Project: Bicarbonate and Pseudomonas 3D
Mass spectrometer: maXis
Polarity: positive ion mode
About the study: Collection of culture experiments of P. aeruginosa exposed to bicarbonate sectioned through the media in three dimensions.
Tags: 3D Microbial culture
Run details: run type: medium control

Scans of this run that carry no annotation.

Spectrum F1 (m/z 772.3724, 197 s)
100.076 / 13 | 122.959 / 11 | 171.113 / 10 | 172.113 / 11 | 200.107 / 11 |
211.147 / 24 | 212.145 / 23 | 261.136 / 20 | 262.158 / 10 | 337.146 / 20 |
358.195 / 100 | 359.196 / 18 | 381.141 / 10 | 387.187 / 15 | 440.228 / 10 |
465.746 / 12 | 479.257 / 10 | 579.328 / 11 | 597.317 / 12 | 625.320 / 19 |
737.878 / 10 | 772.373 / 50

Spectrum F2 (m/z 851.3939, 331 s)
135.086 / 12 | 164.932 / 13 | 169.138 / 12 | 177.096 / 12 | 197.129 / 13 |
251.172 / 12 | 295.142 / 12 | 315.151 / 13 | 324.224 / 17 | 397.224 / 12 |
416.212 / 13 | 417.219 / 15 | 437.192 / 100 | 438.192 / 22 | 458.759 / 13 |
577.556 / 12 | 579.066 / 13 | 600.958 / 14 | 607.176 / 13 | 663.471 / 12 |
700.360 / 14 | 845.058 / 15

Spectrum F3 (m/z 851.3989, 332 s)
143.117 / 13 | 255.126 / 16 | 281.132 / 15 | 323.173 / 13 | 370.139 / 13 |
373.270 / 13 | 401.227 / 13 | 404.251 / 13 | 416.216 / 18 | 437.191 / 100 |
438.194 / 26 | 439.201 / 16 | 464.448 / 19 | 474.717 / 13 | 478.045 / 14 |
534.689 / 13 | 603.147 / 18 | 604.173 / 13 | 633.960 / 17 | 693.213 / 13 |
708.320 / 14 | 754.244 / 13

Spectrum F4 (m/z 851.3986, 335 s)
133.977 / 10 | 165.054 / 11 | 188.114 / 11 | 313.174 / 13 | 331.126 / 12 |
370.143 / 10 | 407.378 / 11 | 415.191 / 10 | 429.695 / 11 | 437.195 / 100 |
438.196 / 35 | 439.200 / 12 | 490.243 / 12 | 491.142 / 12 | 498.797 / 12 |
501.567 / 11 | 509.859 / 11 | 573.816 / 11 | 578.650 / 10 | 754.746 / 11 |
808.003 / 20 | 819.072 / 10

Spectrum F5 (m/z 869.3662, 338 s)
128.065 / 6 | 181.092 / 5 | 196.117 / 7 | 197.132 / 5 | 232.246 / 5 |
240.125 / 6 | 263.157 / 5 | 269.777 / 5 | 294.206 / 6 | 314.156 / 5 |
317.834 / 6 | 362.991 / 5 | 421.285 / 6 | 437.192 / 100 | 438.193 / 24 |
439.197 / 6 | 453.167 / 47 | 454.173 / 14 | 505.041 / 6 | 523.027 / 5 |
537.178 / 5 | 587.236 / 6

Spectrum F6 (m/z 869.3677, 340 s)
159.090 / 7 | 261.123 / 9 | 310.968 / 6 | 323.365 / 7 | 436.778 / 7 |
437.191 / 100 | 438.193 / 29 | 439.200 / 10 | 453.169 / 30 | 454.169 / 13 |
455.158 / 14 | 466.879 / 6 | 472.160 / 7 | 543.267 / 7 | 587.804 / 8 |
599.019 / 7 | 613.058 / 7 | 660.601 / 6 | 711.869 / 7 | 727.681 / 6 |
731.837 / 6 | 768.504 / 7

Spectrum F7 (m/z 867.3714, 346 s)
119.086 / 16 | 232.189 / 15 | 242.986 / 12 | 267.188 / 13 | 309.148 / 13 |
437.192 / 44 | 452.767 / 13 | 453.169 / 100 | 454.172 / 32 | 456.180 / 13 |
465.734 / 13 | 513.010 / 19 | 521.337 / 14 | 578.894 / 19 | 603.526 / 13 |
605.547 / 16 | 623.846 / 12 | 649.034 / 14 | 664.992 / 12 | 669.743 / 13 |
716.161 / 12 | 737.134 / 13

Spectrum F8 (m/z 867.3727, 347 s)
171.157 / 8 | 184.076 / 9 | 197.132 / 9 | 281.136 / 8 | 284.056 / 7 |
349.202 / 7 | 371.049 / 8 | 388.136 / 7 | 437.199 / 26 | 438.201 / 10 |
446.083 / 7 | 451.021 / 9 | 453.167 / 100 | 453.516 / 9 | 454.173 / 26 |
455.177 / 11 | 457.125 / 7 | 469.883 / 9 | 479.950 / 8 | 483.003 / 8 |
532.040 / 7 | 848.696 / 9

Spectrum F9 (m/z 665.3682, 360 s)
213.161 / 8 | 248.116 / 6 | 267.253 / 8 | 271.167 / 7 | 387.220 / 7 |
417.056 / 6 | 425.055 / 7 | 437.194 / 100 | 437.256 / 12 | 438.195 / 25 |
438.262 / 13 | 444.850 / 7 | 457.755 / 8 | 463.240 / 7 | 465.241 / 9 |
493.144 / 6 | 516.239 / 8 | 551.122 / 8 | 573.126 / 7 | 577.154 / 7 |
595.235 / 9 | 646.378 / 6

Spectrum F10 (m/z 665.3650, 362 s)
119.084 / 11 | 156.043 / 9 | 197.012 / 10 | 234.089 / 8 | 244.261 / 11 |
337.278 / 10 | 338.272 / 10 | 339.291 / 8 | 379.243 / 8 | 413.067 / 9 |
423.164 / 9 | 428.966 / 10 | 430.136 / 9 | 437.193 / 100 | 437.251 / 9 |
438.201 / 25 | 439.188 / 12 | 457.160 / 8 | 471.177 / 10 | 482.157 / 8 |
513.285 / 10 | 521.115 / 9

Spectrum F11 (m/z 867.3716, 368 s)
143.081 / 3 | 163.173 / 3 | 204.091 / 3 | 238.857 / 3 | 304.135 / 2 |
342.975 / 3 | 353.304 / 2 | 393.308 / 2 | 437.198 / 11 | 438.201 / 2 |
453.063 / 4 | 453.168 / 100 | 453.936 / 3 | 454.172 / 22 | 455.164 / 15 |
456.166 / 3 | 457.176 / 4 | 458.937 / 3 | 541.018 / 2 | 605.549 / 3 |
654.967 / 2 | 694.946 / 3

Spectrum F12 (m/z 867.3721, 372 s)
437.191 / 4 | 453.168 / 100 | 454.172 / 31 | 455.171 / 14

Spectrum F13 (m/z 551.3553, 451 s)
84.081 / 10 | 101.043 / 9 | 113.104 / 11 | 125.004 / 8 | 149.021 / 14 |
164.927 / 9 | 170.994 / 10 | 184.072 / 24 | 207.210 / 10 | 227.203 / 8 |
231.100 / 9 | 258.793 / 10 | 270.317 / 8 | 277.127 / 8 | 277.211 / 22 |
307.222 / 15 | 319.168 / 11 | 361.213 / 9 | 373.281 / 8 | 524.369 / 8 |
533.425 / 8 | 551.356 / 100

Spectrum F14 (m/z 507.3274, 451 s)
71.932 / 13 | 95.085 / 13 | 112.052 / 12 | 132.108 / 16 | 135.120 / 14 |
140.071 / 12 | 149.090 / 14 | 156.083 / 15 | 170.994 / 12 | 176.866 / 16 |
212.060 / 11 | 230.110 / 12 | 231.145 / 11 | 245.135 / 13 | 256.297 / 11 |
341.323 / 15 | 367.318 / 15 | 410.224 / 12 | 421.225 / 13 | 436.213 / 13 |
471.133 / 12 | 507.328 / 100

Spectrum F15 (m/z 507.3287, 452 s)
108.058 / 10 | 121.049 / 10 | 126.049 / 12 | 137.045 / 11 | 151.155 / 12 |
155.017 / 11 | 159.002 / 12 | 184.100 / 12 | 221.066 / 11 | 229.971 / 10 |
233.196 / 10 | 293.184 / 13 | 321.235 / 10 | 337.210 / 11 | 347.040 / 11 |
352.270 / 11 | 360.352 / 11 | 367.324 / 18 | 461.255 / 11 | 480.185 / 11 |
492.552 / 15 | 507.327 / 100

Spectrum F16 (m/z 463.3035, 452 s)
105.073 / 14 | 110.068 / 9 | 113.056 / 12 | 114.068 / 13 | 126.091 / 12 |
131.084 / 11 | 136.088 / 13 | 142.948 / 12 | 158.101 / 10 | 165.111 / 11 |
184.076 / 13 | 186.115 / 11 | 199.144 / 15 | 211.068 / 10 | 233.226 / 12 |
267.165 / 11 | 276.158 / 9 | 391.361 / 9 | 401.808 / 11 | 419.337 / 11 |
420.314 / 13 | 463.304 / 100

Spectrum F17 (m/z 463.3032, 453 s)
81.072 / 13 | 103.041 / 8 | 109.022 / 11 | 119.080 / 10 | 137.040 / 10 |
140.069 / 9 | 149.058 / 9 | 185.089 / 10 | 186.086 / 9 | 199.090 / 10 |
213.167 / 10 | 222.111 / 9 | 252.137 / 11 | 260.998 / 9 | 294.322 / 11 |
314.107 / 9 | 323.938 / 9 | 337.156 / 11 | 338.992 / 10 | 345.243 / 9 |
363.927 / 10 | 463.301 / 100

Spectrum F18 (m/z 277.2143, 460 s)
93.033 / 14 | 95.085 / 15 | 97.019 / 8 | 121.028 / 57 | 122.033 / 15 |
124.933 / 10 | 133.074 / 13 | 133.106 / 11 | 141.070 / 9 | 147.101 / 10 |
149.023 / 100 | 149.083 / 7 | 171.051 / 13 | 179.104 / 11 | 181.022 / 7 |
191.083 / 11 | 191.138 / 9 | 199.186 / 14 | 202.043 / 10 | 249.154 / 13 |
264.084 / 9 | 275.158 / 13

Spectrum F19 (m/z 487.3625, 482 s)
84.080 / 17 | 112.054 / 15 | 133.065 / 14 | 135.072 / 15 | 135.134 / 20 |
140.073 / 14 | 160.122 / 14 | 168.975 / 13 | 190.090 / 14 | 207.139 / 15 |
258.174 / 15 | 269.109 / 14 | 285.066 / 13 | 290.960 / 16 | 291.231 / 15 |
355.209 / 15 | 379.166 / 14 | 395.261 / 13 | 427.161 / 14 | 443.295 / 17 |
484.535 / 14 | 487.360 / 100

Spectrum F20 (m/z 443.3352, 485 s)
93.074 / 14 | 101.061 / 12 | 119.089 / 15 | 121.107 / 12 | 147.109 / 15 |
152.086 / 13 | 157.083 / 12 | 159.080 / 14 | 165.167 / 12 | 181.031 / 13 |
183.974 / 14 | 264.094 / 14 | 270.320 / 15 | 298.045 / 14 | 304.150 / 11 |
310.255 / 12 | 311.201 / 15 | 318.899 / 13 | 339.312 / 13 | 362.227 / 13 |
425.236 / 11 | 443.335 / 100

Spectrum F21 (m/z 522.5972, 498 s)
112.040 / 9 | 112.094 / 9 | 128.895 / 7 | 153.093 / 12 | 161.097 / 7 |
161.138 / 9 | 184.092 / 8 | 193.056 / 9 | 209.136 / 7 | 213.052 / 8 |
214.135 / 7 | 222.156 / 8 | 264.265 / 12 | 270.307 / 8 | 301.180 / 8 |
318.176 / 7 | 327.206 / 7 | 335.219 / 7 | 349.274 / 7 | 352.327 / 8 |
369.276 / 7 | 522.595 / 100

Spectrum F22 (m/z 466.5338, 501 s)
95.046 / 13 | 105.065 / 11 | 109.026 / 13 | 125.084 / 13 | 132.101 / 14 |
140.067 / 23 | 173.095 / 11 | 174.991 / 12 | 184.075 / 14 | 184.962 / 14 |
189.080 / 14 | 199.026 / 11 | 199.050 / 12 | 210.079 / 13 | 210.142 / 13 |
214.248 / 15 | 235.728 / 12 | 242.243 / 12 | 281.102 / 12 | 317.144 / 12 |
421.256 / 15 | 466.532 / 100

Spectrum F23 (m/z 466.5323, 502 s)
88.074 / 11 | 109.103 / 10 | 134.982 / 12 | 135.076 / 11 | 139.072 / 12 |
172.040 / 11 | 177.128 / 10 | 183.026 / 12 | 184.948 / 10 | 190.104 / 10 |
213.173 / 11 | 229.083 / 10 | 231.064 / 11 | 242.249 / 10 | 242.279 / 17 |
271.160 / 13 | 289.199 / 11 | 303.201 / 11 | 303.277 / 10 | 335.157 / 12 |
362.268 / 11 | 466.533 / 100

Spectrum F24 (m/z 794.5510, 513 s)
107.084 / 18 | 109.100 / 18 | 184.074 / 100 | 199.167 / 17 | 295.226 / 24 |
342.311 / 22 | 495.405 / 66 | 496.404 / 43 | 535.432 / 68 | 536.443 / 32 |
605.543 / 21 | 606.549 / 77 | 607.546 / 17 | 617.514 / 69 | 618.404 / 20 |
635.527 / 22 | 636.537 / 37 | 637.425 / 25 | 653.545 / 22 | 740.530 / 18 |
758.518 / 21 | 792.540 / 18

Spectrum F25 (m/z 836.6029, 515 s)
68.072 / 8 | 98.987 / 8 | 184.075 / 100 | 199.150 / 8 | 213.223 / 8 |
321.243 / 7 | 341.310 / 9 | 379.286 / 7 | 397.236 / 8 | 495.408 / 9 |
571.438 / 8 | 575.499 / 14 | 576.510 / 8 | 577.521 / 29 | 578.525 / 9 |
579.537 / 9 | 718.489 / 8 | 782.564 / 9 | 818.608 / 8 | 834.506 / 8 |
834.592 / 9 | 836.605 / 30

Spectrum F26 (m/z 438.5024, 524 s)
98.023 / 14 | 109.104 / 15 | 111.076 / 13 | 134.076 / 12 | 159.080 / 15 |
184.071 / 17 | 189.783 / 13 | 213.042 / 13 | 216.188 / 13 | 247.181 / 16 |
254.146 / 12 | 275.079 / 15 | 280.301 / 20 | 281.739 / 14 | 311.267 / 15 |
313.213 / 13 | 326.304 / 29 | 365.366 / 12 | 394.270 / 13 | 419.357 / 12 |
422.343 / 17 | 438.503 / 100

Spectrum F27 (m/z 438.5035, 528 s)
99.055 / 16 | 105.068 / 13 | 107.090 / 18 | 111.118 / 11 | 116.054 / 13 |
119.084 / 14 | 125.082 / 15 | 132.987 / 12 | 137.059 / 12 | 137.103 / 15 |
149.020 / 14 | 173.040 / 18 | 201.129 / 13 | 266.207 / 12 | 268.177 / 15 |
276.211 / 12 | 298.270 / 12 | 326.305 / 31 | 327.308 / 12 | 377.294 / 13 |
419.406 / 14 | 438.503 / 100

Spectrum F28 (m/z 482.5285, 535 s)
105.069 / 12 | 118.086 / 14 | 123.118 / 14 | 161.094 / 12 | 161.135 / 12 |
166.065 / 13 | 167.109 / 12 | 184.114 / 15 | 199.052 / 20 | 213.066 / 18 |
220.898 / 15 | 230.248 / 18 | 254.284 / 29 | 255.285 / 14 | 258.278 / 24 |
258.315 / 12 | 282.315 / 15 | 286.307 / 13 | 464.518 / 15 | 480.484 / 15 |
480.548 / 34 | 482.532 / 100

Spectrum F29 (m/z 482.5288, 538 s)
116.073 / 8 | 123.052 / 7 | 134.071 / 8 | 138.915 / 8 | 141.067 / 9 |
152.029 / 8 | 164.154 / 8 | 177.167 / 8 | 199.052 / 9 | 254.284 / 31 |
255.278 / 8 | 258.288 / 10 | 268.199 / 8 | 268.303 / 7 | 276.109 / 8 |
280.296 / 8 | 286.309 / 11 | 368.217 / 8 | 464.522 / 12 | 465.515 / 15 |
480.555 / 42 | 482.532 / 100

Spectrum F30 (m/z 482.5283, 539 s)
86.100 / 19 | 101.043 / 16 | 119.075 / 14 | 125.100 / 17 | 183.063 / 15 |
184.210 / 18 | 199.054 / 26 | 201.123 / 18 | 207.133 / 14 | 215.049 / 16 |
226.253 / 16 | 251.235 / 15 | 254.142 / 14 | 254.286 / 17 | 258.280 / 22 |
259.287 / 16 | 282.318 / 26 | 324.356 / 14 | 408.462 / 17 | 464.524 / 22 |
480.550 / 43 | 482.527 / 100

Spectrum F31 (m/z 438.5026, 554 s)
109.102 / 5 | 113.113 / 4 | 149.129 / 5 | 153.065 / 4 | 159.120 / 4 |
185.113 / 5 | 187.151 / 4 | 189.162 / 4 | 213.124 / 5 | 217.036 / 5 |
242.285 / 4 | 251.131 / 5 | 252.267 / 4 | 289.966 / 5 | 292.878 / 4 |
294.322 / 5 | 340.146 / 5 | 367.181 / 5 | 394.423 / 4 | 395.352 / 4 |
401.342 / 4 | 438.503 / 100

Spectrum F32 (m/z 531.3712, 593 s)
130.098 / 7 | 143.086 / 6 | 166.100 / 8 | 191.174 / 6 | 193.161 / 6 |
249.070 / 9 | 251.128 / 6 | 271.153 / 7 | 277.117 / 6 | 290.227 / 7 |
305.130 / 47 | 306.137 / 18 | 318.171 / 6 | 361.192 / 100 | 362.197 / 25 |
417.256 / 60 | 417.373 / 7 | 418.258 / 11 | 436.931 / 6 | 473.321 / 17 |
474.314 / 10 | 495.291 / 9

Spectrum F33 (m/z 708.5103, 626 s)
85.102 / 8 | 99.047 / 9 | 184.072 / 85 | 185.075 / 14 | 272.248 / 12 |
291.231 / 15 | 369.119 / 10 | 426.470 / 8 | 440.202 / 8 | 495.265 / 44 |
496.272 / 20 | 551.329 / 73 | 552.332 / 44 | 553.329 / 13 | 607.394 / 100 |
608.397 / 44 | 609.400 / 21 | 663.456 / 52 | 664.456 / 37 | 705.529 / 10 |
706.524 / 12 | 708.506 / 12

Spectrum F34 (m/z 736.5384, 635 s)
67.069 / 8 | 149.138 / 6 | 164.007 / 13 | 170.090 / 5 | 174.116 / 7 |
184.073 / 100 | 185.076 / 12 | 186.077 / 10 | 186.131 / 6 | 225.182 / 6 |
240.248 / 5 | 252.235 / 7 | 269.245 / 7 | 308.177 / 6 | 313.272 / 6 |
363.976 / 7 | 378.279 / 6 | 402.238 / 6 | 575.500 / 8 | 577.512 / 7 |
732.558 / 6 | 734.577 / 7

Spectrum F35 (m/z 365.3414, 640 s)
81.065 / 52 | 95.083 / 76 | 99.051 / 71 | 126.100 / 83 | 142.989 / 54 |
144.137 / 65 | 165.169 / 48 | 172.168 / 51 | 175.154 / 47 | 184.071 / 44 |
185.075 / 53 | 186.188 / 65 | 207.087 / 44 | 256.262 / 100 | 264.266 / 47 |
270.218 / 55 | 307.254 / 51 | 319.265 / 51 | 351.163 / 45 | 363.196 / 46 |
363.293 / 100 | 363.324 / 72

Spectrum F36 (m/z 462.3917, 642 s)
96.082 / 22 | 109.063 / 22 | 109.109 / 22 | 121.108 / 22 | 142.162 / 26 |
150.096 / 23 | 204.100 / 21 | 225.176 / 29 | 242.290 / 41 | 251.137 / 22 |
267.015 / 21 | 267.119 / 25 | 296.204 / 22 | 319.168 / 22 | 390.308 / 30 |
402.346 / 23 | 406.251 / 22 | 415.393 / 27 | 418.987 / 22 | 420.342 / 42 |
421.371 / 21 | 462.395 / 100

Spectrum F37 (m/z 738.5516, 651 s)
109.101 / 13 | 113.098 / 15 | 121.097 / 12 | 132.101 / 13 | 164.008 / 13 |
170.125 / 12 | 184.071 / 78 | 185.084 / 14 | 186.080 / 11 | 219.212 / 14 |
234.172 / 15 | 277.221 / 14 | 293.215 / 14 | 299.059 / 12 | 449.252 / 13 |
494.533 / 11 | 576.516 / 13 | 599.501 / 12 | 599.538 / 11 | 601.534 / 33 |
737.007 / 15 | 738.548 / 100

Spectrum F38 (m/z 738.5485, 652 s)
120.966 / 12 | 124.995 / 13 | 164.007 / 9 | 184.072 / 47 | 185.013 / 15 |
185.081 / 11 | 186.079 / 20 | 219.212 / 9 | 235.201 / 10 | 281.046 / 10 |
337.289 / 9 | 599.501 / 11 | 601.534 / 20 | 624.626 / 9 | 664.465 / 9 |
693.612 / 10 | 696.473 / 14 | 697.474 / 9 | 734.555 / 12 | 735.581 / 10 |
736.443 / 11 | 738.551 / 100

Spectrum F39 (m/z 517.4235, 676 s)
70.016 / 66 | 95.081 / 63 | 101.077 / 73 | 123.090 / 62 | 124.093 / 56 |
171.129 / 51 | 205.133 / 69 | 207.142 / 63 | 221.141 / 51 | 225.174 / 50 |
258.276 / 51 | 303.146 / 68 | 343.282 / 59 | 349.196 / 49 | 358.285 / 54 |
402.351 / 54 | 474.450 / 70 | 502.592 / 63 | 514.449 / 55 | 514.527 / 77 |
515.374 / 49 | 515.534 / 100

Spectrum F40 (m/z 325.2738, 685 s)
99.015 / 48 | 100.023 / 30 | 112.018 / 39 | 113.029 / 27 | 121.062 / 24 |
135.083 / 38 | 146.091 / 30 | 163.153 / 26 | 168.092 / 33 | 204.081 / 32 |
216.106 / 30 | 224.154 / 25 | 225.117 / 26 | 228.145 / 38 | 242.271 / 34 |
266.208 / 27 | 267.113 / 26 | 281.253 / 31 | 287.255 / 29 | 299.922 / 35 |
321.282 / 27 | 325.278 / 100

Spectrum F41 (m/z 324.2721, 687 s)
93.072 / 11 | 98.001 / 9 | 99.013 / 8 | 112.023 / 9 | 113.041 / 10 |
126.098 / 11 | 136.018 / 9 | 156.061 / 9 | 158.111 / 10 | 158.962 / 8 |
165.162 / 10 | 179.103 / 11 | 184.208 / 9 | 210.137 / 10 | 212.127 / 13 |
231.133 / 10 | 238.167 / 9 | 243.092 / 11 | 256.261 / 9 | 266.207 / 16 |
282.314 / 17 | 324.272 / 100

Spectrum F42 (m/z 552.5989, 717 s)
95.083 / 16 | 117.090 / 16 | 119.084 / 16 | 126.074 / 15 | 189.089 / 16 |
254.287 / 30 | 255.927 / 16 | 269.301 / 29 | 282.319 / 49 | 283.257 / 21 |
311.299 / 16 | 465.537 / 27 | 492.551 / 25 | 494.559 / 19 | 508.548 / 51 |
509.544 / 22 | 513.462 / 19 | 535.565 / 27 | 536.636 / 15 | 550.583 / 18 |
550.629 / 100 | 552.605 / 26

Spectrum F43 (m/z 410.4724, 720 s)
123.118 / 13 | 127.114 / 12 | 132.100 / 17 | 144.080 / 12 | 149.078 / 11 |
165.132 / 14 | 184.076 / 12 | 186.182 / 12 | 186.221 / 13 | 229.237 / 11 |
242.284 / 15 | 299.167 / 14 | 312.134 / 11 | 317.248 / 13 | 343.256 / 11 |
350.271 / 10 | 351.332 / 10 | 368.386 / 20 | 404.872 / 11 | 408.332 / 19 |
408.411 / 10 | 410.473 / 100

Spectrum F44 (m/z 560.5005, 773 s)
83.089 / 8 | 97.076 / 8 | 123.118 / 11 | 137.091 / 8 | 139.075 / 10 |
165.113 / 11 | 279.149 / 11 | 309.292 / 10 | 333.162 / 8 | 336.224 / 9 |
369.176 / 9 | 413.249 / 7 | 421.256 / 9 | 463.454 / 9 | 515.476 / 7 |
519.618 / 12 | 520.425 / 7 | 557.468 / 7 | 557.571 / 9 | 558.474 / 15 |
558.573 / 15 | 560.500 / 100

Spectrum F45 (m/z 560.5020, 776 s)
105.030 / 3 | 159.120 / 3 | 178.175 / 3 | 181.135 / 3 | 201.124 / 2 |
232.074 / 3 | 317.215 / 2 | 323.270 / 2 | 334.244 / 3 | 380.964 / 3 |
405.359 / 4 | 408.431 / 3 | 415.382 / 2 | 421.424 / 3 | 458.428 / 2 |
467.392 / 3 | 515.400 / 3 | 515.518 / 3 | 516.222 / 3 | 542.477 / 2 |
557.530 / 3 | 560.503 / 100

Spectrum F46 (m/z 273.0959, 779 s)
106.064 / 12 | 109.065 / 17 | 109.105 / 15 | 122.079 / 12 | 129.068 / 15 |
147.091 / 15 | 148.088 / 35 | 149.082 / 13 | 151.112 / 14 | 153.124 / 15 |
154.169 / 13 | 172.092 / 24 | 186.134 / 15 | 188.084 / 17 | 201.126 / 14 |
203.142 / 14 | 213.112 / 13 | 215.143 / 14 | 218.083 / 15 | 230.138 / 100 |
231.117 / 18 | 271.216 / 13
